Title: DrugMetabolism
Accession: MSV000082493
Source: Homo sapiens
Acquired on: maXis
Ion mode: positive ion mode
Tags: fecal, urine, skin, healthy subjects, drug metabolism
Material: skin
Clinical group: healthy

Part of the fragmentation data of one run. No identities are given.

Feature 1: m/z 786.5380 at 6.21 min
117.0868 2
186.1208 2
215.1506 2
365.1321 4
679.4608 2
691.4993 4
783.5436 12
783.6019 5
783.8772 10
784.0584 5
784.2055 4
784.5496 4
784.8848 2
786.5400 100

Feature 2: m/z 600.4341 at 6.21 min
81.0258 53
115.1095 63
117.0866 26
173.1520 100
174.1536 18
175.1324 26
185.1326 41
214.1530 59
231.1926 20
255.2303 20
281.2456 18
371.2361 17
487.3228 17
561.4037 17

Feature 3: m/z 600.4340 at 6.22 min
81.0247 32
115.1078 59
117.0865 35
173.1516 100
174.1525 19
175.1311 18
185.1328 61
214.1550 75
231.1922 35
233.1725 20
243.1751 38
281.2457 16
301.2160 14
371.2389 19

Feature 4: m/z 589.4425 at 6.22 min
99.0724 14
115.0706 17
115.1081 79
117.0874 100
118.0901 8
173.1537 63
175.1320 75
227.1990 8
233.1735 42
255.2321 55
256.2374 10
291.2179 10
349.2624 11
558.0193 8

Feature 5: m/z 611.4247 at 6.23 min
423.3619 13
424.3641 4
609.5065 69
611.4247 100

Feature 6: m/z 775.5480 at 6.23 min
99.0760 47
117.0865 63
157.1028 47
175.1317 55
186.1228 100
215.1433 83
244.1640 86
273.1876 48
302.2101 59
447.2980 46
505.3343 50
691.4993 40
771.5173 52
772.0219 83

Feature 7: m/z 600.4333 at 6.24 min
81.0253 65
115.1081 76
117.0869 42
173.1516 100
174.1530 14
175.1323 17
185.1327 64
214.1541 73
231.1947 36
233.1747 16
243.1774 42
272.1978 18
289.2379 11
429.2819 18

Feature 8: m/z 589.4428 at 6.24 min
99.0748 8
101.0913 8
115.0710 9
115.1081 50
117.0873 100
118.0906 9
173.1518 51
175.1316 52
231.1592 5
231.1917 7
233.1717 28
255.2327 14
291.2169 9
349.2552 6

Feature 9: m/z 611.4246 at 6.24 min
115.1080 1
214.1540 1
423.3626 1
608.9500 1
609.5076 30
611.4243 100

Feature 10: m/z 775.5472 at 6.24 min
99.0751 47
115.0707 47
117.0875 78
175.1310 66
215.1442 77
233.1738 64
244.1667 52
389.2521 55
447.2921 48
505.3342 56
691.4935 43
771.5157 88
772.0095 100
772.5179 49

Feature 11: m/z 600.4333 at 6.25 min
81.0260 52
115.1078 67
117.0871 33
173.1522 100
174.1553 12
175.1308 21
185.1329 51
214.1541 83
231.1954 28
233.1759 12
243.1760 38
272.1970 19
371.2402 11
429.2800 15

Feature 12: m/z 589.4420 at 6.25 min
99.0761 6
101.0934 8
115.0727 8
115.1080 51
117.0872 100
118.0916 7
173.1521 42
174.1556 6
175.1308 60
231.1933 6
233.1740 31
255.2304 16
291.2164 13
349.2591 5

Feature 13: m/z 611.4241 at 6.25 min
115.1071 1
173.1531 2
185.1326 1
214.1553 2
243.1737 1
600.9365 1
608.9470 2
609.4543 2
609.5072 16
611.4242 100

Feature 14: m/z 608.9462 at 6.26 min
81.0248 55
101.0919 27
115.1083 66
117.0844 39
173.1502 100
174.1567 25
175.1355 23
185.1310 43
214.1531 91
231.1947 42
243.1752 48
272.1984 49
600.4393 27
608.9465 66

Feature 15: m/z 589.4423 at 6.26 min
99.0762 7
101.0917 11
115.0720 11
115.1077 66
117.0870 100
118.0904 8
173.1523 53
174.1499 6
175.1311 63
176.1358 8
233.1741 41
255.2308 8
291.2137 14
349.2594 7

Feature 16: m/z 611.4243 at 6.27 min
81.0264 1
115.1082 1
173.1514 1
185.1321 1
214.1552 1
243.1778 1
608.9423 1
609.5063 10
611.4244 100

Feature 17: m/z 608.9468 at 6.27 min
115.1075 54
173.1510 83
185.1327 28
214.1522 46
231.1937 38
243.1759 37
272.7073 20
301.2197 20
330.2323 14
429.2794 14
600.4345 24
600.9391 18
601.4365 20
608.9454 100

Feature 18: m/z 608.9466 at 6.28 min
81.0264 14
115.1082 50
117.0859 11
173.1525 61
174.1518 11
185.1325 29
214.1555 57
231.1906 20
243.1780 25
301.2156 18
330.2327 21
423.3613 11
600.4254 18
608.9472 100

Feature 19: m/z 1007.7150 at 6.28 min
117.0879 80
157.1199 57
175.1311 75
186.1230 51
233.1729 49
244.1647 90
273.1879 100
302.2079 78
331.2292 50
447.2998 51
563.3741 46
679.4633 49
737.5040 75
853.5884 50

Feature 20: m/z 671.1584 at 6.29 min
99.0770 48
108.0816 99
115.0720 48
117.0874 100
137.1040 74
166.1255 86
175.1315 100
186.1233 45
195.1471 47
195.8017 44
215.1471 65
233.1754 63
389.2531 44
447.2918 50

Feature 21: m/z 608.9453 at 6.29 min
81.0255 42
115.1085 65
173.1539 61
185.1329 59
214.1547 72
231.1975 18
243.1776 33
272.1962 31
289.2377 19
301.2163 17
359.2525 20
600.4327 27
600.9374 23
608.9467 100

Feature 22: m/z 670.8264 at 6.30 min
99.0759 38
108.0816 98
117.0875 100
137.1039 65
157.1191 43
166.1255 94
175.1315 76
186.1216 47
195.1467 54
215.1491 45
233.1736 78
273.1893 45
447.2927 38
505.3367 40

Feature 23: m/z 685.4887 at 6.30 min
87.0408 44
108.0832 43
117.0843 77
157.1219 83
175.1324 100
186.1269 35
233.1773 43
267.1797 38
286.8541 36
305.8686 56
357.1971 44
621.4144 42
683.5592 41
685.4847 39

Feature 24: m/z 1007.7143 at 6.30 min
101.0916 55
117.0873 77
175.1313 90
186.1239 81
215.1440 61
233.1739 57
244.1655 69
273.1872 100
302.2074 63
447.2917 57
621.4238 71
679.4576 58
795.5432 58
853.5882 58

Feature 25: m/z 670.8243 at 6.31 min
99.0759 36
108.0820 92
115.0711 45
117.0880 92
137.1043 70
157.1197 41
166.1257 66
175.1313 100
186.1222 41
195.1479 44
195.8039 41
215.1487 65
233.1743 58
447.2952 40

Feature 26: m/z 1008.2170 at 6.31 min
117.0875 65
175.1304 97
186.1225 70
215.1447 64
233.1746 80
244.1659 77
273.1867 72
302.2086 80
621.4178 72
679.4591 84
737.4992 100
795.5406 91
853.5867 69
911.6310 52

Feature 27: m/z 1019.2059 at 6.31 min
175.1320 1
244.1620 1
447.2946 1
563.3783 1
679.4714 1
737.5005 1
738.4911 1
795.5383 1
853.5765 1
1015.7604 5
1016.2277 4
1016.7268 9
1017.2284 5
1019.2069 100

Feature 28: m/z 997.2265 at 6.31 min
99.0755 22
115.0711 32
117.0871 51
137.1045 31
157.1207 24
166.1260 16
175.1309 100
204.1518 20
233.1735 70
262.1948 30
291.2172 32
337.1063 20
349.2571 24
483.3511 16

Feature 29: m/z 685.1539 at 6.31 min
99.0749 40
108.0807 40
115.0743 33
117.0864 100
137.1037 28
166.1241 45
175.1322 71
213.1200 36
233.1743 57
305.8732 27
389.2486 29
438.2849 26
681.5579 30
685.1478 36

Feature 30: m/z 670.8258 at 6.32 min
99.0768 31
108.0817 85
115.0722 37
117.0876 100
137.1037 86
166.1258 66
175.1309 87
186.1224 36
195.1458 37
195.8026 35
215.1485 61
233.1737 55
447.2903 45
505.3337 43
